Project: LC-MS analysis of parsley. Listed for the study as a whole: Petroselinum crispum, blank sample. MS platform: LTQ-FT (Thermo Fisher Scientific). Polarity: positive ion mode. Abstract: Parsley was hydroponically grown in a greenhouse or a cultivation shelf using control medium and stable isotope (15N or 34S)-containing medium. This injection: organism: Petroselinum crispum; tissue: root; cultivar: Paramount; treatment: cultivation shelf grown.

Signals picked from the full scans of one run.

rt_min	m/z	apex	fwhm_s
24.98	295.102	9.5e4	9
24.98	259.081	4.0e4	11
24.98	473.242	3.1e4	21
25.02	538.173	6.9e4	17
25.02	705.240	6.3e4	19
25.02	877.807	6.3e4	11
25.02	614.308	4.8e4	15
25.02	878.266	4.6e4	19
25.02	552.878	4.2e4	17
25.02	691.095	4.1e4	17
25.02	502.618	2.8e4	15
25.06	379.100	1.2e5	21
25.06	878.310	1.1e5	13
25.06	830.352	1.0e5	11
25.06	737.272	9.9e4	11
25.06	490.213	9.8e4	11
25.06	708.241	9.6e4	15
25.06	681.282	8.9e4	11
25.06	734.193	8.0e4	17
25.06	549.239	7.9e4	13
25.06	1074.332	6.7e4	17
25.06	863.331	6.6e4	11
25.06	470.187	6.5e4	15
25.06	1045.379	6.2e4	15
25.06	962.395	6.0e4	9
25.06	1047.877	5.9e4	9
25.06	813.325	5.9e4	11
25.06	1378.586	5.4e4	11
25.06	517.718	5.4e4	17
25.06	265.090	5.4e4	11
25.06	870.324	5.3e4	15
25.06	519.212	5.3e4	17
25.06	964.825	5.1e4	17
25.06	363.126	5.0e4	19
25.06	700.256	4.9e4	15
25.06	622.256	4.7e4	11
25.06	516.974	4.6e4	17
25.06	962.246	4.4e4	17
25.06	427.145	4.4e4	13
25.06	750.204	4.2e4	17
25.06	967.419	3.9e4	17
25.06	562.952	3.8e4	17
25.06	562.073	3.7e4	17
25.06	747.090	3.6e4	17
25.06	843.097	3.6e4	17
25.06	1040.394	3.6e4	13
25.06	1033.399	3.6e4	13
25.06	945.368	3.5e4	9
25.06	518.464	3.3e4	17
25.06	614.740	3.3e4	19
25.06	673.222	3.3e4	17
25.06	675.750	3.2e4	17
25.06	959.680	3.2e4	17
25.06	560.323	3.1e4	17
25.06	1379.087	3.1e4	11
25.06	1120.613	3.1e4	17
25.06	677.021	2.9e4	19
25.06	1217.946	2.9e4	9
25.06	481.135	2.8e4	17
25.09	614.324	5.3e4	11
25.09	552.893	4.7e4	9
25.09	530.187	4.0e4	17
25.09	1124.114	3.3e4	17
25.09	693.261	3.3e4	15
25.09	502.631	3.1e4	6
25.13	614.314	4.1e4	11
25.13	552.884	3.6e4	17
25.16	614.296	3.1e4	15
25.16	487.214	3.1e4	21
25.20	756.314	6.2e4	17
25.36	360.207	3.3e4	9
25.39	203.223	3.3e4	9
25.39	614.341	2.9e4	14
25.42	389.210	6.6e4	13
25.42	305.186	4.4e4	11
25.48	339.092	3.0e4	26
25.55	416.176	1.1e5	34
25.55	383.144	6.8e4	13
25.70	422.111	1.3e5	11
26.09	358.170	5.9e4	13
26.27	608.175	5.1e4	26
26.37	496.166	7.2e4	11
26.37	339.092	4.6e4	13
26.77	350.090	3.5e4	21
27.02	608.175	1.0e5	11
27.24	495.111	3.2e4	21
27.31	474.181	1.1e5	26
27.31	411.113	4.6e4	21
27.45	312.129	3.6e4	19
27.66	425.092	8.6e4	21
27.66	471.134	3.7e4	23
27.66	958.288	3.3e4	17
27.73	842.313	8.4e4	14
27.80	400.218	7.1e4	16
27.80	393.115	4.1e4	16
27.84	295.102	4.4e4	21
27.84	614.320	3.4e4	18
27.84	552.892	2.9e4	16
27.87	516.264	3.6e4	10
27.87	615.171	3.1e4	22
27.87	692.838	2.8e4	12
27.90	474.181	8.5e4	12
27.90	666.281	5.5e4	16
27.90	411.113	3.7e4	10
28.07	746.279	3.7e4	16
28.17	515.762	6.9e4	12
28.21	692.838	4.8e4	10
28.21	355.159	2.8e4	14
28.24	842.314	8.5e4	12
28.24	295.102	5.4e4	14
28.24	425.093	4.7e4	12
28.24	731.294	3.8e4	14
28.24	615.171	3.3e4	16
28.24	487.202	3.1e4	10
28.24	527.106	3.1e4	20
28.24	484.202	2.9e4	14
28.27	400.218	8.3e4	14
28.27	393.116	4.6e4	14
28.27	355.160	3.3e4	14
28.27	747.269	3.3e4	14
28.27	874.392	3.3e4	12
28.31	636.213	3.0e4	18
28.41	468.186	5.4e4	12
28.44	490.213	4.6e4	16
28.44	638.265	4.1e4	12
28.48	600.228	3.7e4	13
28.60	305.186	6.3e4	12
28.60	177.054	4.8e4	14
28.60	234.112	3.4e4	12
28.60	843.097	3.3e4	107
28.60	967.422	3.0e4	107
28.60	750.205	2.8e4	109
28.63	614.311	4.0e4	20
28.63	177.054	3.8e4	12
28.63	691.103	3.2e4	28
28.63	516.973	3.1e4	107
28.63	525.728	2.9e4	10
28.67	308.657	8.0e4	12
28.67	552.879	4.0e4	18
28.74	455.704	1.2e5	13
28.74	602.752	8.5e4	15
28.74	249.060	3.3e4	12
28.74	642.108	3.3e4	15
28.78	277.092	5.3e4	17
28.78	543.155	4.4e4	13
28.78	614.292	4.0e4	15
28.78	552.866	3.5e4	12
28.78	691.075	3.4e4	24
28.78	749.798	3.2e4	10
28.81	770.178	5.6e4	24
28.81	627.152	2.9e4	34
28.84	614.322	4.3e4	24
28.84	691.109	3.6e4	14
28.84	552.894	3.6e4	20
28.84	962.245	3.3e4	111
28.84	754.275	3.3e4	16
28.84	614.741	3.3e4	62
28.84	166.086	3.2e4	8
28.84	166.086	3.0e4	16
28.91	638.264	5.2e4	12
28.98	520.238	6.9e4	12
28.98	166.086	4.3e4	16
28.98	614.314	4.0e4	14
28.98	166.086	3.6e4	14
28.98	550.249	3.2e4	12
29.04	547.249	4.8e4	10
29.04	614.362	3.4e4	12
29.04	518.222	3.1e4	14
29.07	482.201	4.1e4	10
29.14	600.228	4.5e4	10
29.21	606.223	8.7e4	12
29.24	277.092	4.4e4	14
29.24	614.306	4.1e4	16
29.24	552.876	3.6e4	24
29.24	691.091	3.5e4	14
29.27	589.197	9.4e4	12
29.27	455.704	8.2e4	8
29.27	602.752	5.7e4	8
29.27	562.953	3.6e4	107
29.31	614.325	3.8e4	13
29.31	177.054	3.0e4	10
29.31	552.896	2.9e4	14
29.34	614.335	4.2e4	10
29.34	552.902	3.7e4	14
29.34	691.118	3.7e4	8
30.05	220.118	6.3e4	23
30.05	220.117	3.8e4	41
30.40	494.186	6.0e4	15
30.48	582.166	3.0e4	19
30.73	339.092	4.6e4	11
30.98	480.171	3.1e4	15
31.05	339.092	3.8e4	23
31.16	467.152	6.7e4	17
31.19	451.178	3.7e4	19
31.30	502.176	8.6e4	14
31.30	425.092	3.5e4	16
31.30	552.192	3.1e4	16
31.56	464.176	3.3e4	13
31.67	582.166	8.8e4	15
31.78	474.173	4.6e4	15
31.92	480.220	3.2e4	30
32.35	520.166	3.6e4	15
32.49	442.191	6.2e4	32
32.53	413.141	1.3e5	26
32.88	480.171	8.0e4	15
32.88	326.144	4.5e4	32
33.03	450.197	6.9e4	32
33.18	468.234	4.0e4	13
33.28	610.234	4.0e4	14
33.31	667.234	7.4e4	12
33.31	575.197	6.0e4	23
33.31	513.207	3.4e4	12
33.31	205.096	3.2e4	10
33.38	637.260	9.8e4	12
33.45	567.254	6.1e4	17
33.56	797.296	5.1e4	21
33.56	623.207	3.6e4	19
33.59	188.070	7.2e4	17
33.59	589.205	6.4e4	26
33.59	614.300	4.1e4	18
33.59	691.087	3.8e4	18
33.59	552.873	3.7e4	16
33.63	188.070	7.9e4	20
33.70	188.070	9.7e4	12
33.73	409.186	7.0e4	14
33.73	614.308	4.9e4	16
33.73	552.880	4.4e4	16
33.73	519.212	3.3e4	51
33.73	502.617	2.9e4	14
33.76	614.289	3.9e4	12
33.76	733.338	3.7e4	12
33.76	817.265	3.5e4	12
33.76	552.863	3.3e4	28
33.79	655.270	1.0e5	24
33.79	687.333	3.5e4	18
33.79	663.239	3.0e4	10
33.82	649.296	5.7e4	12
33.85	614.319	2.9e4	14
33.96	893.292	4.5e4	28
33.99	447.149	3.4e4	30
34.03	613.176	4.8e4	26
34.06	538.176	1.1e5	15
34.06	389.108	3.8e4	15
34.10	406.134	3.3e4	13
34.13	416.118	9.2e4	33
34.13	254.066	4.3e4	29
34.20	984.356	3.0e4	19
34.20	879.288	3.0e4	27
34.24	339.092	7.0e4	32
34.24	910.319	5.9e4	28
34.38	538.213	1.3e5	23
34.38	359.133	5.8e4	26
34.42	386.202	5.5e4	28
34.52	436.181	3.9e4	17
34.60	1093.759	3.6e4	13
34.64	1094.008	4.3e4	11
34.68	318.118	4.5e4	32
34.75	567.170	3.3e4	19
34.78	729.223	3.6e4	19
34.92	566.244	3.4e4	26
34.96	531.207	2.9e4	28
34.99	516.197	5.6e4	25
35.06	667.222	3.4e4	23
35.20	323.196	4.4e4	15
35.20	697.234	3.8e4	25
35.24	476.206	2.9e4	25
35.38	478.221	1.0e5	21
35.45	683.258	4.5e4	19
35.56	665.228	1.2e5	21
35.59	337.176	6.5e4	28
35.59	434.202	3.3e4	28
35.63	398.202	1.3e5	17
35.63	421.200	3.2e4	21
35.87	476.176	1.3e5	30
35.91	379.270	3.3e4	15
35.98	471.243	7.2e4	17
36.08	502.249	5.7e4	36
36.16	661.197	6.2e4	23
36.16	696.234	3.6e4	23
36.23	344.134	1.2e5	32
36.23	665.228	3.7e4	19
36.23	754.276	3.2e4	19
36.26	768.255	7.0e4	17
36.26	682.255	3.5e4	19
36.30	516.192	3.2e4	27
36.40	478.137	4.6e4	23
36.44	541.261	4.7e4	17
36.47	473.190	3.3e4	13
36.51	487.192	6.2e4	15
36.71	727.208	8.6e4	18
36.78	753.245	6.7e4	19
36.81	591.192	4.3e4	21
37.09	480.244	9.3e4	34
37.23	768.256	1.2e5	19
37.23	536.197	7.4e4	27
37.23	519.171	4.4e4	25
37.23	751.229	3.9e4	21
37.27	659.819	5.5e4	13
37.34	822.339	1.3e5	13
37.55	356.116	5.2e4	19
37.59	697.161	9.8e4	19
37.66	553.275	6.2e4	19
37.66	534.182	4.0e4	27
37.66	482.259	3.7e4	21
37.66	528.192	2.8e4	25
37.69	478.192	6.8e4	25
37.69	519.243	2.9e4	17
37.87	818.271	3.1e4	21
37.90	783.234	4.3e4	23
38.04	727.171	1.3e5	21
38.04	566.208	7.0e4	25
38.10	380.191	3.2e4	21
38.18	915.350	4.7e4	15
38.21	614.295	3.3e4	19
38.21	552.866	2.9e4	33
38.21	691.083	2.8e4	28
38.25	522.218	1.0e5	21
38.25	570.218	9.5e4	45
38.28	851.413	3.4e4	16
38.28	373.128	3.1e4	45
38.50	520.202	7.0e4	26
38.57	614.313	2.8e4	13
38.64	462.142	6.1e4	13
38.64	676.242	5.8e4	27
38.68	681.250	8.3e4	21
38.86	499.238	3.5e4	63
38.93	425.092	3.5e4	25
39.00	813.208	7.3e4	19
39.03	480.244	3.8e4	17
39.03	463.217	3.1e4	15
39.07	683.266	3.0e4	23
39.10	589.260	9.6e4	19
39.17	727.171	9.7e4	17
39.21	614.304	2.9e4	25
39.28	614.296	3.0e4	34
39.35	679.200	5.1e4	23
39.45	486.161	3.3e4	25
39.49	341.138	3.6e4	36
39.52	552.853	3.2e4	15
39.52	600.258	3.2e4	15
39.52	691.054	2.9e4	23
39.59	800.282	6.3e4	21
39.59	465.233	5.6e4	15
39.63	571.223	8.9e4	27
39.63	614.279	3.8e4	13
39.66	588.250	3.7e4	31
39.70	833.287	9.0e4	21
39.70	359.133	8.1e4	19
39.70	491.180	5.4e4	23
39.70	614.287	4.7e4	29
39.70	1046.409	4.3e4	13
39.70	552.860	4.3e4	25
39.70	482.260	4.3e4	17
39.70	691.077	4.0e4	42
39.70	526.216	3.9e4	23
39.70	868.324	3.0e4	19
39.70	473.181	2.8e4	23
39.73	538.213	1.3e5	19
39.73	600.192	5.0e4	23
39.73	1034.424	4.5e4	19
39.73	583.166	4.3e4	21
39.73	521.187	3.5e4	17
39.73	313.092	3.4e4	15
39.73	614.311	3.3e4	15
39.73	531.184	2.8e4	27
39.80	592.260	3.1e4	14
39.80	399.201	2.9e4	10
39.90	562.177	7.8e4	21
39.90	404.119	4.0e4	27
39.90	499.238	3.5e4	19
39.94	885.398	3.6e4	17
40.01	411.113	2.8e4	23
40.04	522.218	1.3e5	17
40.04	373.128	4.5e4	23
40.08	540.207	9.3e4	23
40.08	783.255	5.8e4	19
40.08	614.314	3.2e4	12
40.15	608.218	4.9e4	23
40.15	482.259	3.7e4	15
40.15	552.865	3.2e4	31
40.18	607.202	3.7e4	25
40.18	757.218	3.7e4	17
40.22	783.161	7.0e4	17
40.22	614.293	3.6e4	10
40.22	728.239	3.1e4	21
40.25	363.165	6.0e4	19
40.25	377.207	5.9e4	21
40.32	642.239	2.8e4	27
40.39	486.154	3.0e4	15
40.39	614.312	3.0e4	32
40.46	606.203	6.2e4	23
40.50	600.258	4.1e4	17
40.53	430.134	5.4e4	27
40.53	511.238	3.0e4	17
40.53	528.265	2.8e4	15
40.57	413.108	5.2e4	27
40.57	813.173	3.6e4	25
40.60	656.218	4.1e4	27
40.67	443.148	8.3e4	17
40.74	602.207	8.6e4	21
